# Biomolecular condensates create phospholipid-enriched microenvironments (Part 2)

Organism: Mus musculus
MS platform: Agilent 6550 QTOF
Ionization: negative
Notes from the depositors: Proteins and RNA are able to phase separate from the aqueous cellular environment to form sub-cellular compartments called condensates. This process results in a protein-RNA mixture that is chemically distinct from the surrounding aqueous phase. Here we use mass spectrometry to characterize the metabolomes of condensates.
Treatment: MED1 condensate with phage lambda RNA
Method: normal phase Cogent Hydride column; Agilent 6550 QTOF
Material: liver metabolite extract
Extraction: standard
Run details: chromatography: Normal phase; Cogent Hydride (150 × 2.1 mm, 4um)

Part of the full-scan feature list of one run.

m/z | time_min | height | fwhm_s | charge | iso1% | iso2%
899.779 | 23.02 | 1.3e4 | 72 | - | - | -
812.811 | 23.02 | 1.2e4 | 71 | - | - | -
753.801 | 23.02 | 9.9e3 | 30 | - | - | -
901.776 | 23.02 | 9.3e3 | 25 | 1 | 90 | -
656.337 | 23.02 | 9.0e3 | 21 | - | - | -
917.785 | 23.02 | 8.9e3 | 42 | - | - | -
918.784 | 23.02 | 8.4e3 | 33 | - | - | -
874.781 | 23.02 | 8.2e3 | 20 | - | - | -
724.845 | 23.02 | 7.2e3 | 9 | - | - | -
821.801 | 23.02 | 7.2e3 | 10 | - | - | -
672.830 | 23.02 | 6.9e3 | 9 | - | - | -
578.867 | 23.02 | 6.8e3 | 10 | - | - | -
274.935 | 23.04 | 4.6e4 | 201 | - | - | -
499.895 | 23.04 | 4.4e4 | 129 | - | - | -
174.956 | 23.04 | 4.2e4 | 258 | - | - | -
795.805 | 23.04 | 3.4e4 | 110 | - | - | -
705.845 | 23.04 | 2.1e4 | 98 | - | - | -
794.807 | 23.04 | 2.0e4 | 83 | - | - | -
798.801 | 23.04 | 1.5e4 | 75 | - | - | -
518.852 | 23.04 | 1.3e4 | 64 | - | - | -
809.818 | 23.04 | 1.2e4 | 73 | - | - | -
491.870 | 23.04 | 1.1e4 | 48 | - | - | -
404.906 | 23.04 | 1.1e4 | 71 | - | - | -
772.805 | 23.04 | 9.9e3 | 25 | - | - | -
353.393 | 23.04 | 8.5e3 | 26 | - | - | -
235.923 | 23.04 | 8.2e3 | 25 | - | - | -
574.861 | 23.04 | 6.7e3 | 12 | - | - | -
769.809 | 23.05 | 2.0e4 | 72 | - | - | -
448.891 | 23.05 | 1.3e4 | 43 | - | - | -
661.839 | 23.05 | 1.1e4 | 60 | - | - | -
750.807 | 23.05 | 9.2e3 | 20 | - | - | -
612.355 | 23.05 | 8.0e3 | 8 | - | - | -
566.860 | 23.05 | 7.8e3 | 25 | - | - | -
314.905 | 23.05 | 7.2e3 | 11 | - | - | -
436.935 | 23.05 | 6.8e3 | 10 | - | - | -
247.941 | 23.07 | 3.9e4 | 134 | - | - | -
496.902 | 23.07 | 2.0e4 | 96 | - | - | -
680.846 | 23.07 | 1.6e4 | 83 | - | - | -
813.811 | 23.07 | 1.5e4 | 77 | - | - | -
304.963 | 23.07 | 1.3e4 | 77 | - | - | -
524.891 | 23.07 | 9.7e3 | 70 | - | - | -
201.990 | 23.07 | 8.4e3 | 25 | - | - | -
584.853 | 23.07 | 7.7e3 | 23 | - | - | -
613.353 | 23.07 | 7.2e3 | 13 | - | - | -
317.894 | 23.07 | 6.7e3 | 14 | - | - | -
601.872 | 23.09 | 4.1e4 | 125 | - | - | -
667.832 | 23.09 | 2.3e4 | 89 | - | - | -
649.823 | 23.09 | 2.1e4 | 79 | - | - | -
797.802 | 23.09 | 2.0e4 | 92 | - | - | -
614.852 | 23.09 | 2.0e4 | 88 | - | - | -
511.913 | 23.09 | 1.8e4 | 92 | - | - | -
339.899 | 23.09 | 1.7e4 | 35 | - | - | -
662.837 | 23.09 | 1.5e4 | 76 | - | - | -
480.369 | 23.09 | 1.2e4 | 50 | - | - | -
607.862 | 23.09 | 1.1e4 | 53 | - | - | -
793.809 | 23.09 | 8.5e3 | 23 | - | - | -
509.374 | 23.09 | 7.6e3 | 9 | - | - | -
434.932 | 23.09 | 6.9e3 | 15 | - | - | -
374.900 | 23.10 | 1.1e4 | 42 | - | - | -
552.363 | 23.10 | 1.0e4 | 38 | - | - | -
760.810 | 23.10 | 9.4e3 | 25 | - | - | -
421.918 | 23.10 | 9.2e3 | 64 | - | - | -
980.016 | 23.10 | 7.4e3 | 16 | - | - | -
109.997 | 23.10 | 7.3e3 | 13 | - | - | -
644.336 | 23.10 | 7.0e3 | 11 | - | - | -
410.935 | 23.12 | 1.3e4 | 81 | - | - | -
397.912 | 23.12 | 1.3e4 | 16 | - | - | -
810.816 | 23.12 | 1.2e4 | 78 | - | - | -
104.021 | 23.12 | 7.8e3 | 19 | - | - | -
405.904 | 23.14 | 2.9e4 | 138 | - | - | -
425.912 | 23.14 | 1.8e4 | 97 | - | - | -
450.385 | 23.14 | 1.0e4 | 39 | - | - | -
620.871 | 23.14 | 9.2e3 | 28 | - | - | -
681.844 | 23.14 | 8.7e3 | 35 | - | - | -
571.845 | 23.14 | 8.2e3 | 7 | - | - | -
561.366 | 23.14 | 7.6e3 | 8 | - | - | -
613.853 | 23.15 | 1.6e4 | 89 | - | - | -
293.946 | 23.15 | 1.5e4 | 86 | - | - | -
426.902 | 23.15 | 1.3e4 | 59 | - | - | -
156.946 | 23.17 | 7.6e3 | 19 | - | - | -
260.956 | 23.18 | 4.5e4 | 141 | - | - | -
470.867 | 23.18 | 9.5e3 | 21 | - | - | -
329.030 | 23.18 | 8.6e3 | 11 | - | - | -
95.980 | 23.18 | 7.9e3 | 25 | - | - | -
420.918 | 23.20 | 2.3e4 | 119 | - | - | -
199.954 | 23.20 | 8.0e3 | 19 | - | - | -
419.378 | 23.20 | 7.6e3 | 7 | - | - | -
314.055 | 23.22 | 1.2e4 | 75 | - | - | -
704.846 | 23.22 | 1.2e4 | 63 | - | - | -
288.951 | 23.23 | 1.8e4 | 110 | - | - | -
200.953 | 23.23 | 1.2e4 | 88 | - | - | -
422.951 | 23.23 | 1.1e4 | 78 | - | - | -
162.983 | 23.23 | 7.8e3 | 8 | - | - | -
761.311 | 23.23 | 6.8e3 | 9 | - | - | -
439.926 | 23.25 | 1.3e4 | 61 | - | - | -
347.935 | 23.25 | 7.5e3 | 8 | - | - | -
571.852 | 23.25 | 7.2e3 | 13 | - | - | -
294.944 | 23.27 | 1.1e4 | 77 | - | - | -
811.813 | 23.28 | 1.0e4 | 66 | - | - | -
631.862 | 23.28 | 9.8e3 | 75 | - | - | -
616.883 | 23.33 | 1.2e4 | 26 | - | - | -
543.896 | 23.35 | 9.6e3 | 6 | - | - | -
377.911 | 23.35 | 8.2e3 | 15 | - | - | -
272.089 | 23.37 | 8.2e3 | 27 | - | - | -
635.836 | 23.37 | 8.0e3 | 8 | - | - | -
156.021 | 23.40 | 1.2e4 | 38 | - | - | -
716.828 | 23.40 | 7.4e3 | 16 | - | - | -
339.925 | 23.42 | 9.2e3 | 49 | - | - | -
191.020 | 23.43 | 7.5e3 | 4 | - | - | -
285.961 | 23.45 | 1.9e4 | 82 | - | - | -
397.914 | 23.47 | 1.1e4 | 22 | - | - | -
529.886 | 23.48 | 1.3e4 | 84 | - | - | -
530.878 | 23.50 | 1.0e4 | 43 | - | - | -
340.001 | 23.55 | 5.0e4 | 183 | - | - | -
289.262 | 23.55 | 1.0e4 | 9 | - | - | -
201.991 | 23.55 | 7.8e3 | 5 | - | - | -
331.918 | 23.57 | 1.2e4 | 82 | - | - | -
199.954 | 23.57 | 8.2e3 | 24 | - | - | -
673.826 | 23.57 | 7.9e3 | 9 | - | - | -
718.828 | 23.57 | 7.4e3 | 22 | - | - | -
215.068 | 23.58 | 4.0e4 | 109 | - | - | -
242.963 | 23.58 | 1.0e4 | 21 | - | - | -
423.917 | 23.60 | 3.3e4 | 158 | - | - | -
191.020 | 23.60 | 9.1e3 | 31 | - | - | -
376.395 | 23.60 | 7.4e3 | 10 | - | - | -
374.899 | 23.61 | 8.7e3 | 14 | - | - | -
543.898 | 23.63 | 8.9e3 | 34 | - | - | -
330.920 | 23.65 | 3.6e4 | 163 | - | - | -
285.982 | 23.65 | 2.5e4 | 13 | - | - | -
523.890 | 23.66 | 7.3e3 | 10 | - | - | -
329.964 | 23.68 | 1.5e4 | 92 | - | - | -
329.924 | 23.68 | 1.0e4 | 78 | - | - | -
481.888 | 23.68 | 7.6e3 | 12 | - | - | -
397.916 | 23.70 | 1.0e4 | 21 | - | - | -
526.892 | 23.70 | 1.0e4 | 76 | - | - | -
201.990 | 23.70 | 7.1e3 | 8 | - | - | -
406.903 | 23.71 | 3.9e4 | 162 | - | - | -
438.929 | 23.71 | 2.9e4 | 144 | - | - | -
157.001 | 23.71 | 1.7e4 | 104 | - | - | -
168.990 | 23.71 | 1.3e4 | 54 | - | - | -
505.061 | 23.73 | 9.7e3 | 63 | - | - | -
487.050 | 23.75 | 1.5e4 | 82 | - | - | -
513.908 | 23.75 | 8.2e3 | 16 | - | - | -
502.884 | 23.75 | 8.1e3 | 11 | - | - | -
242.963 | 23.76 | 1.1e4 | 18 | - | - | -
449.908 | 23.80 | 1.5e4 | 40 | - | - | -
341.003 | 23.80 | 1.4e4 | 89 | - | - | -
317.945 | 23.81 | 2.5e4 | 125 | - | - | -
542.902 | 23.83 | 1.8e4 | 98 | - | - | -
395.869 | 23.83 | 1.0e4 | 7 | - | - | -
528.887 | 23.85 | 2.6e4 | 127 | - | - | -
211.974 | 23.86 | 1.3e4 | 90 | - | - | -
452.944 | 23.86 | 1.0e4 | 79 | - | - | -
233.078 | 23.90 | 3.1e4 | 105 | - | - | -
214.968 | 23.90 | 1.0e4 | 83 | - | - | -
197.959 | 23.93 | 1.2e4 | 86 | - | - | -
255.981 | 23.93 | 8.1e3 | 17 | - | - | -
424.913 | 23.95 | 4.8e4 | 154 | - | - | -
527.890 | 23.95 | 2.3e4 | 117 | - | - | -
261.919 | 23.95 | 8.5e3 | 6 | - | - | -
437.932 | 23.96 | 2.0e4 | 110 | - | - | -
646.830 | 23.96 | 7.6e3 | 9 | - | - | -
346.936 | 23.98 | 3.5e4 | 181 | - | - | -
42.002 | 23.98 | 9.9e3 | 77 | - | - | -
315.948 | 24.00 | 4.7e4 | 175 | - | - | -
632.860 | 24.00 | 1.1e4 | 78 | - | - | -
426.908 | 24.01 | 1.1e4 | 13 | - | - | -
464.924 | 24.01 | 8.8e3 | 46 | - | - | -
345.999 | 24.03 | 3.9e4 | 218 | - | - | -
256.978 | 24.03 | 1.8e4 | 106 | - | - | -
422.919 | 24.03 | 1.4e4 | 93 | - | - | -
299.991 | 24.03 | 9.1e3 | 21 | - | - | -
541.905 | 24.05 | 1.5e4 | 92 | - | - | -
270.994 | 24.05 | 1.3e4 | 90 | - | - | -
246.995 | 24.05 | 1.2e4 | 10 | - | - | -
347.935 | 24.05 | 9.5e3 | 41 | - | - | -
332.914 | 24.06 | 1.9e4 | 102 | - | - | -
318.942 | 24.06 | 1.8e4 | 106 | - | - | -
134.993 | 24.06 | 1.1e4 | 78 | - | - | -
255.233 | 24.06 | 1.0e4 | 74 | - | - | -
261.109 | 24.06 | 9.1e3 | 24 | - | - | -
115.921 | 24.08 | 1.1e4 | 82 | - | - | -
198.955 | 24.09 | 4.5e4 | 365 | - | - | -
285.983 | 24.09 | 2.5e4 | 82 | - | - | -
450.908 | 24.09 | 1.6e4 | 99 | - | - | -
213.971 | 24.09 | 1.1e4 | 75 | - | - | -
404.910 | 24.11 | 1.0e4 | 4 | - | - | -
390.939 | 24.11 | 9.2e3 | 29 | - | - | -
344.939 | 24.14 | 2.5e4 | 108 | - | - | -
104.021 | 24.16 | 1.1e4 | 47 | - | - | -
345.939 | 24.19 | 2.7e4 | 159 | - | - | -
226.988 | 24.23 | 2.3e4 | 206 | - | - | -
343.005 | 24.26 | 1.5e4 | 85 | - | - | -
330.960 | 24.28 | 3.0e4 | 170 | - | - | -
360.951 | 24.28 | 2.3e4 | 144 | - | - | -
300.977 | 24.28 | 1.6e4 | 110 | - | - | -
120.977 | 24.31 | 1.4e4 | 95 | - | - | -
359.955 | 24.44 | 1.5e4 | 101 | - | - | -
344.939 | 24.51 | 2.3e4 | 37 | - | - | -
256.978 | 24.67 | 1.7e4 | 15 | - | - | -
